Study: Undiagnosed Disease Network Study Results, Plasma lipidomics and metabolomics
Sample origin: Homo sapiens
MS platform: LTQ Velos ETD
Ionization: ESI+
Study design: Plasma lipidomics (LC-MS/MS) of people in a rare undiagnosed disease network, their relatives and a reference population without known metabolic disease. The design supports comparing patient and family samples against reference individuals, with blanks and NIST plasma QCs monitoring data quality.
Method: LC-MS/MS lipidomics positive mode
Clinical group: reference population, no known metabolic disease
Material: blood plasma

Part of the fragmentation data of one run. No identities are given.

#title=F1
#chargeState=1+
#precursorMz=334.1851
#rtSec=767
Product m/z	norm. int. (%)
317.1718	100
316.2444	82
97.0605	33
171.2113	28
169.1636	25
99.1085	23
113.1107	22
101.0255	20
157.1110	19
149.1299	18
298.8901	17
115.1260	16
167.1721	14
274.1337	14
141.1175	11
123.1008	11
109.0880	11
111.1447	10
END

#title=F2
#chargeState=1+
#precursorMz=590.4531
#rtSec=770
Product m/z	norm. int. (%)
573.4223	100
572.5038	34
555.3312	15
530.2638	8
460.2505	8
417.2477	7
532.3502	7
513.3073	5
531.3663	5
554.4078	4
582.1498	4
427.3989	3
502.3978	3
213.2395	3
514.2963	3
END

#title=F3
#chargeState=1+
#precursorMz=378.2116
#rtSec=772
Product m/z	norm. int. (%)
360.1986	100
361.2545	93
115.0629	71
99.0071	65
156.9502	63
248.0956	52
97.0450	49
141.1302	47
123.0125	44
101.0564	38
111.0937	33
318.1750	32
113.0610	31
359.3711	28
343.2107	27
322.1790	18
142.1066	17
290.2125	14
END

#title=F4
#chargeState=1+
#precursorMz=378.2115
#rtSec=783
Product m/z	norm. int. (%)
361.3584	100
115.1461	83
99.0706	75
113.0684	57
157.1071	49
248.1841	45
141.1401	40
318.2130	40
123.0762	29
142.1255	29
342.2793	28
137.0720	20
95.1085	18
171.0823	18
343.2668	17
231.1799	15
159.0773	14
334.2372	14
END

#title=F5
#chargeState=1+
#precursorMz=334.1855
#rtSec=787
Product m/z	norm. int. (%)
317.1921	100
316.2382	66
171.1194	32
299.1457	30
169.1104	28
99.0676	26
157.2052	24
97.1288	23
115.1107	22
101.0643	21
123.1454	18
149.0157	15
109.1315	13
131.1268	12
167.0721	12
113.1426	12
298.1938	12
204.1139	11
END

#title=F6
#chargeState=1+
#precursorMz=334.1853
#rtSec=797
Product m/z	norm. int. (%)
317.1242	100
316.1980	68
169.1503	36
115.1297	32
99.0617	32
101.0809	29
97.1209	28
171.1256	24
113.1075	24
215.1419	22
157.1293	20
299.2709	18
109.0452	18
167.1229	18
111.0858	16
149.0717	15
274.2113	13
155.0669	11
END

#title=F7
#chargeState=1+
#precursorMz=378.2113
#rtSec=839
Product m/z	norm. int. (%)
360.2717	100
361.2427	89
99.0424	62
115.0687	59
113.1216	53
157.0954	50
123.1042	46
97.0874	44
141.1339	37
248.1783	34
111.1030	34
318.2379	32
95.1059	27
101.1207	22
137.0493	20
343.2115	19
155.1893	18
191.1356	16
END

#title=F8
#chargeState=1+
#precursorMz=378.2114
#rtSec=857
Product m/z	norm. int. (%)
360.2337	100
114.0716	75
361.1380	71
99.0257	54
115.1006	47
157.1071	36
97.0846	33
123.0654	32
318.0635	31
248.1281	29
141.1467	24
113.0935	23
111.0652	22
343.3968	14
109.1391	13
332.3282	12
287.3350	12
151.0191	12
END

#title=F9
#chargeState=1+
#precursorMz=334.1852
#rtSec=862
Product m/z	norm. int. (%)
317.1217	100
316.1998	99
97.1214	44
171.1803	43
101.0705	37
169.1418	30
167.0899	25
109.0570	24
215.0789	20
157.1086	20
127.1013	19
99.1147	19
149.0753	19
113.0517	18
299.2441	18
274.1620	15
123.0420	14
204.1589	13
END

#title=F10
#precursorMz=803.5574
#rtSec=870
Product m/z	norm. int. (%)
219.1740	100
220.1773	82
221.1804	19
184.0732	10
END

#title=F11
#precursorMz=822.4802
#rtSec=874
Product m/z	norm. int. (%)
604.3575	100
804.6744	38
763.6017	34
762.6805	19
804.0063	12
386.2451	10
692.4736	9
805.4568	9
778.3839	6
734.5112	6
184.0709	5
787.6344	5
792.2510	4
622.5710	4
634.3889	4
722.4418	4
577.6864	4
536.7693	4
END

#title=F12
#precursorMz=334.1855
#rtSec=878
Product m/z	norm. int. (%)
317.1999	100
316.2523	73
97.0990	47
101.1046	45
113.0835	37
215.0722	34
169.1920	32
171.1623	32
299.2827	26
167.1867	20
141.1542	18
111.1532	17
157.2039	15
155.0763	12
306.3163	12
292.2547	11
257.2137	11
185.2178	10
END

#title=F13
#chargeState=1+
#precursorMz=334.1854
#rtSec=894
Product m/z	norm. int. (%)
317.2450	100
316.2370	66
171.1393	36
215.2356	29
113.0988	28
115.0968	23
149.0850	22
157.1072	21
274.1515	20
169.1350	18
167.1302	13
249.0866	12
298.3481	11
299.2031	11
271.1086	10
288.2841	9
131.0181	9
155.0497	8
END

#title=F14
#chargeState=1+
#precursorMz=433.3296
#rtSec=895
Product m/z	norm. int. (%)
289.1241	100
275.1372	99
141.1480	79
433.3354	71
127.0931	62
415.3581	44
416.2848	36
307.1758	23
149.0137	20
293.0583	17
99.1100	16
165.0497	10
320.9336	8
166.0896	7
274.2772	6
373.2878	6
387.3777	5
167.1461	5
END

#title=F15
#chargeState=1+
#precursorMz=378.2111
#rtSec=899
Product m/z	norm. int. (%)
360.3652	100
361.2126	78
99.0871	51
157.1605	45
248.1891	43
115.1415	42
97.0515	33
113.0504	27
141.0444	27
123.0032	26
111.0769	22
318.2547	20
359.7128	18
343.2771	14
159.1679	14
139.0920	12
109.1466	11
336.3497	10
END

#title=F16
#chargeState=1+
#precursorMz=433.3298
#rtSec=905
Product m/z	norm. int. (%)
275.0746	100
289.0914	93
141.1138	77
127.0914	60
415.3105	53
416.2377	50
85.1131	43
148.9726	24
293.1236	23
307.1754	19
99.0549	18
373.2890	12
375.2889	9
320.9441	8
303.0813	7
397.3073	6
359.3203	5
319.1827	5
END

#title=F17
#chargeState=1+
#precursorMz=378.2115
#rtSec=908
Product m/z	norm. int. (%)
361.0724	100
360.1866	99
99.0425	55
113.1543	50
115.0368	48
123.0796	47
157.1809	47
101.0672	42
248.0939	39
343.2903	35
97.0960	35
141.1204	30
142.1602	27
195.1342	21
318.2028	21
159.0797	17
137.0918	16
95.0690	15
END

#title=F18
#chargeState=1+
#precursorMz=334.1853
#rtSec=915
Product m/z	norm. int. (%)
317.1789	100
316.2408	80
97.0684	42
99.1046	29
101.0702	28
215.1995	26
171.0209	24
115.1428	24
113.0717	22
157.0277	18
169.1765	17
155.0972	17
299.1830	17
167.0724	15
274.1209	15
149.0740	13
123.0763	11
111.1140	11
END

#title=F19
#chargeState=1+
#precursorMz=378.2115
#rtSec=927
Product m/z	norm. int. (%)
360.3728	100
361.2499	99
99.0463	74
115.0796	52
113.0208	46
111.0418	41
97.1251	39
248.1547	37
157.1124	37
141.1793	32
318.2309	27
101.0770	27
123.1668	24
359.4225	21
343.2564	20
320.3486	19
231.1331	17
142.1246	16
END

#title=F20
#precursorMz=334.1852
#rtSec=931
Product m/z	norm. int. (%)
317.2729	100
316.2187	76
171.0975	39
157.0601	34
299.0492	34
101.1359	32
169.1310	30
274.2183	23
99.1243	23
115.0611	21
113.1170	20
215.2409	20
149.1689	13
153.1305	12
111.1252	12
204.2404	11
123.1447	11
167.1615	10
END

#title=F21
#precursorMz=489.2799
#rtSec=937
Product m/z	norm. int. (%)
471.4239	100
480.8179	77
472.3617	43
317.1694	27
429.1779	23
454.2744	19
377.0982	19
470.6958	16
431.3481	15
401.3506	14
453.2369	14
359.2693	13
328.3283	11
327.3181	10
443.3592	10
445.3009	8
299.1317	6
415.0242	6
END

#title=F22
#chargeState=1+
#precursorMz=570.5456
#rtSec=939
Product m/z	norm. int. (%)
272.3297	100
225.2142	44
553.4451	26
254.2950	19
328.3746	16
496.5819	15
135.1263	9
END

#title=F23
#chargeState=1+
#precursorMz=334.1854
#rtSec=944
Product m/z	norm. int. (%)
316.3013	100
317.1606	92
169.1591	56
97.0373	40
171.0018	40
101.1238	31
215.2344	26
149.1103	25
109.0522	23
115.1319	23
167.1281	21
299.2466	21
99.1029	20
274.1727	20
157.0735	19
113.1432	18
306.3081	16
298.2948	15
END

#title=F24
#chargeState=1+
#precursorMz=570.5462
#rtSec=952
Product m/z	norm. int. (%)
570.5400	100
272.2918	11
225.2140	5
514.2952	3
328.3138	2
496.5620	2
135.0936	1
553.4805	1
271.3282	1
149.1061	1
END

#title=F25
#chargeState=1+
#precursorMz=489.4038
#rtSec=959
Product m/z	norm. int. (%)
431.3857	100
471.2842	34
480.8502	28
472.2558	19
447.4550	15
377.1301	12
429.2831	10
401.3607	6
359.2950	6
328.3645	5
317.1269	5
432.4026	4
481.4898	4
395.1747	4
387.1910	4
229.7388	4
364.4016	3
283.1426	3
END

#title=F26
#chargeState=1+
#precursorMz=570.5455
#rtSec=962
Product m/z	norm. int. (%)
570.5438	100
272.3229	11
225.2202	5
254.3060	2
328.3361	2
496.5343	1
135.1106	1
149.1692	1
553.5333	1
514.6060	1
END

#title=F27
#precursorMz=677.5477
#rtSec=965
Product m/z	norm. int. (%)
184.0601	100
185.0260	34
186.0426	12
659.6425	12
END

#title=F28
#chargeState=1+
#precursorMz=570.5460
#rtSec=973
Product m/z	norm. int. (%)
553.4475	100
272.3164	71
225.2343	38
552.3959	21
254.2809	16
328.3336	13
496.5938	12
562.0984	8
535.4031	8
371.3284	8
510.2855	6
311.2918	6
271.3040	6
135.1362	5
215.1468	4
137.1147	4
440.1923	4
123.0385	4
END

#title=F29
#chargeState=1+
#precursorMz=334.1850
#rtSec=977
Product m/z	norm. int. (%)
316.1627	100
317.1410	86
101.1196	34
97.1057	28
169.0817	25
215.1541	25
274.2259	25
171.1061	22
157.1722	18
115.0799	18
167.1363	18
111.1218	15
299.2422	14
149.1420	13
113.0489	11
109.1027	11
290.1426	8
139.0469	7
END

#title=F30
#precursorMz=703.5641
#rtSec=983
Product m/z	norm. int. (%)
184.1108	100
185.0990	26
685.6829	11
684.6442	8
186.0722	8
END

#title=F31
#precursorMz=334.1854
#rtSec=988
Product m/z	norm. int. (%)
317.1293	100
316.2548	50
215.1631	32
115.1160	28
274.1793	24
171.0600	24
169.1200	20
99.0616	19
157.1034	19
149.1851	18
167.1474	16
299.2499	16
111.1317	14
203.2586	14
113.0433	14
271.1907	13
131.1311	13
123.0082	12
END

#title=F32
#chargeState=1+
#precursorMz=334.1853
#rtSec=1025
Product m/z	norm. int. (%)
317.1534	100
316.2317	66
215.1483	25
97.1005	24
299.1620	23
113.0971	22
274.2583	21
169.1146	20
101.0526	20
167.0370	16
115.0920	16
157.0920	15
170.9571	12
99.0726	11
141.1408	9
187.1715	9
149.1359	8
298.2505	8
END

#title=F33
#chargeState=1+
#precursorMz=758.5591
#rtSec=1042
Product m/z	norm. int. (%)
184.0424	100
185.0442	24
185.9952	7
END

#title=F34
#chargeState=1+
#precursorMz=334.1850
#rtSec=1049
Product m/z	norm. int. (%)
317.1912	100
316.1699	62
171.1104	29
101.1165	28
215.1711	23
115.1405	22
99.0992	19
97.1262	19
299.1251	19
274.1789	18
113.0676	17
157.1290	15
123.0329	15
169.1879	14
109.1389	14
111.0222	13
131.0930	11
167.0003	11
END

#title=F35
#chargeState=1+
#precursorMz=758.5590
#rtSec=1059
Product m/z	norm. int. (%)
184.0585	100
185.0369	23
186.0354	7
END

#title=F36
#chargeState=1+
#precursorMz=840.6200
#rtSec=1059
Product m/z	norm. int. (%)
782.6123	100
822.6846	13
502.3915	13
780.7278	12
804.7072	10
808.6488	9
781.5220	8
823.5863	7
657.5348	7
805.5477	5
END

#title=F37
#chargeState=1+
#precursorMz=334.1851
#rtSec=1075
Product m/z	norm. int. (%)
317.1443	100
316.2290	94
169.1457	26
299.2427	24
215.1246	23
109.0293	22
101.0793	21
115.1453	20
167.0969	20
113.0449	19
149.1613	17
99.1032	15
171.1466	15
274.1930	13
111.1435	9
153.1392	8
131.0758	8
157.1410	8
END

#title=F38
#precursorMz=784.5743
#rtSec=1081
Product m/z	norm. int. (%)
184.0835	100
185.0713	20
725.6083	7
724.5728	6
767.6102	5
186.0606	4
END

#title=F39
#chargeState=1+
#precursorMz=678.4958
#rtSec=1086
Product m/z	norm. int. (%)
537.4772	100
184.0731	61
536.4746	12
535.4724	11
209.1897	4
109.1014	4
95.0853	4
133.0858	3
END

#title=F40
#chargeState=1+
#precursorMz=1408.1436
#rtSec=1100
Product m/z	norm. int. (%)
704.6677	100
703.7217	86
887.7654	83
886.7996	61
888.7335	19
705.6453	18
718.7250	5
717.6982	4
END

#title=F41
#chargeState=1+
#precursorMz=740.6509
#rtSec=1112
Product m/z	norm. int. (%)
184.0342	100
710.7891	34
185.0242	27
722.6763	14
186.0546	9
599.5020	4
END

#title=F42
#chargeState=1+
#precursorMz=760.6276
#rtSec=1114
Product m/z	norm. int. (%)
577.5625	100
701.5552	48
146.9818	10
760.6284	4
578.5673	3
END

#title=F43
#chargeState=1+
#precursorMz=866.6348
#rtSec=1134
Product m/z	norm. int. (%)
808.7114	100
781.7232	20
806.6922	6
526.3094	5
807.6454	3
END

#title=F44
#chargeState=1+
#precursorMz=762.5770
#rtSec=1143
Product m/z	norm. int. (%)
184.0731	100
186.0775	44
185.0767	44
187.0808	10
124.9997	4
END

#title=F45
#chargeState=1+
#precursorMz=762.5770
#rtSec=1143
Product m/z	norm. int. (%)
184.0412	100
186.0488	55
185.0588	49
187.0701	13
END

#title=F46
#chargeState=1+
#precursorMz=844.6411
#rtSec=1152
Product m/z	norm. int. (%)
184.0730	100
623.5003	20
502.3289	16
601.5183	15
146.9817	14
822.5352	12
600.2939	12
602.3165	7
504.3372	6
747.4917	5
303.0191	4
460.5136	4
649.9641	4
530.2933	4
688.4544	4
338.0259	4
710.6937	4
376.6679	4
END

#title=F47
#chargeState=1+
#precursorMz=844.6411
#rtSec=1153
Product m/z	norm. int. (%)
806.6892	100
786.7604	73
807.7961	31
785.7607	22
184.0923	6
END

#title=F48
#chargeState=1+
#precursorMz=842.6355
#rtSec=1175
Product m/z	norm. int. (%)
783.5787	100
784.6296	86
782.6293	12
775.5557	4
END

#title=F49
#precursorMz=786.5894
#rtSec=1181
Product m/z	norm. int. (%)
184.0330	100
185.0133	19
743.5118	5
186.0021	3
END

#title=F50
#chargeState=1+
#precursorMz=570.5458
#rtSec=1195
Product m/z	norm. int. (%)
272.3073	100
225.2097	44
553.4370	25
254.3108	17
328.3311	16
496.5481	11
135.0910	9
552.5782	7
137.1586	5
271.3411	5
END

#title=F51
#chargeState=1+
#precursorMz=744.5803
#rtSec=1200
Product m/z	norm. int. (%)
184.0158	100
185.0508	22
503.3848	6
186.0526	6
END

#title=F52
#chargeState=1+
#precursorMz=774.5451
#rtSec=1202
Product m/z	norm. int. (%)
390.2886	100
184.0474	66
385.2414	29
756.5531	18
185.0249	13
186.0612	3
END

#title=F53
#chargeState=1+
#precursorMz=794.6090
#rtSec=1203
Product m/z	norm. int. (%)
184.0801	100
735.5175	81
611.5719	12
736.4988	10
794.6158	4
END

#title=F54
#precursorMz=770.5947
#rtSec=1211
Product m/z	norm. int. (%)
184.0721	100
185.0513	20
186.1026	5
503.3799	4
END

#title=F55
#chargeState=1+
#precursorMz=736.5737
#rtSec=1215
Product m/z	norm. int. (%)
184.0732	100
185.0768	25
186.0775	10
124.9997	3
END

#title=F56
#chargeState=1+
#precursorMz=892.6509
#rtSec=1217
Product m/z	norm. int. (%)
834.7238	100
761.7303	11
833.7093	11
490.4982	5
874.7921	5
833.0458	3
END

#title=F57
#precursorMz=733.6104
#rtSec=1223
Product m/z	norm. int. (%)
184.0528	100
185.0403	29
715.6338	21
186.0960	12
609.6260	4
END

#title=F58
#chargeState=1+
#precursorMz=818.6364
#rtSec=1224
Product m/z	norm. int. (%)
760.6400	100
759.6756	19
184.0415	19
800.7594	5
801.7335	5
676.2753	4
758.8021	4
END

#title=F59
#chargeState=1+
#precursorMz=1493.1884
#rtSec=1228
Product m/z	norm. int. (%)
944.7549	100
945.7185	63
761.6621	59
732.6781	46
943.7291	45
760.6854	40
762.6486	37
731.6233	29
733.6634	23
775.6794	7
774.6361	6
776.8054	4
END

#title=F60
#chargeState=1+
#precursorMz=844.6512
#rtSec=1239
Product m/z	norm. int. (%)
786.6701	100
184.0529	17
785.6338	14
814.4233	11
526.3007	9
659.6660	7
784.6629	5
701.9289	4
702.5656	4
END
